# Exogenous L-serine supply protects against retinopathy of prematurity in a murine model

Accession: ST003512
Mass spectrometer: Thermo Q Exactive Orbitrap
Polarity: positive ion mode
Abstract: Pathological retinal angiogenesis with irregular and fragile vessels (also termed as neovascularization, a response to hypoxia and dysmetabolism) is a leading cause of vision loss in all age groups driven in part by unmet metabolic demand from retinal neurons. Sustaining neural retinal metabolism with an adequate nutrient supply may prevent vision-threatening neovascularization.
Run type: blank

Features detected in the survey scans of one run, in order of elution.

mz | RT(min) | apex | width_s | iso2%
149.0819 | 4.31 | 4.1e4 | 5 | -
126.1025 | 4.31 | 4.1e4 | 8 | -
179.0922 | 4.31 | 3.8e4 | 5 | -
142.0609 | 4.31 | 3.7e4 | 5 | -
163.0973 | 4.31 | 3.6e4 | 5 | -
89.0350 | 4.31 | 3.5e4 | 5 | -
129.0657 | 4.31 | 3.5e4 | 5 | -
193.1078 | 4.31 | 3.4e4 | 7 | -
115.0503 | 4.31 | 3.4e4 | 5 | -
96.0560 | 4.31 | 3.3e4 | 5 | -
99.0920 | 4.31 | 3.2e4 | 5 | -
165.0766 | 4.31 | 3.2e4 | 7 | -
138.1023 | 4.31 | 3.1e4 | 5 | -
145.0968 | 4.31 | 3.0e4 | 7 | -
87.0922 | 4.31 | 2.9e4 | 7 | -
164.0927 | 4.31 | 2.7e4 | 7 | -
150.1022 | 4.31 | 2.5e4 | 5 | -
124.0505 | 4.31 | 2.2e4 | 9 | -
150.0658 | 4.31 | 1.7e4 | 8 | -
164.0814 | 4.31 | 1.6e4 | 5 | -
187.0034 | 4.31 | 1.5e4 | 11 | -
177.1117 | 4.31 | 1.5e4 | 31 | -
166.1075 | 4.31 | 1.0e4 | 12 | -
69.0453 | 4.31 | 1.0e4 | 37 | -
161.0916 | 4.31 | 9.8e3 | 15 | -
202.1079 | 4.31 | 6.5e3 | 13 | -
234.0066 | 4.33 | 1.3e4 | 28 | -
160.0964 | 4.33 | 7.4e3 | 39 | -
144.9499 | 4.35 | 3.6e4 | 15 | -
203.1385 | 4.35 | 3.5e4 | 38 | -
235.0144 | 4.35 | 1.4e4 | 21 | -
265.0027 | 4.35 | 9.8e3 | 222 | -
228.1337 | 4.35 | 7.9e3 | 32 | -
395.9188 | 4.35 | 6.4e3 | 23 | -
320.0428 | 4.37 | 5.1e4 | 21 | -
233.0162 | 4.37 | 3.2e4 | 23 | -
322.0411 | 4.37 | 2.0e4 | 23 | -
311.9836 | 4.37 | 1.3e4 | 24 | -
170.1535 | 4.37 | 9.0e3 | 161 | -
464.9934 | 4.37 | 8.0e3 | 15 | -
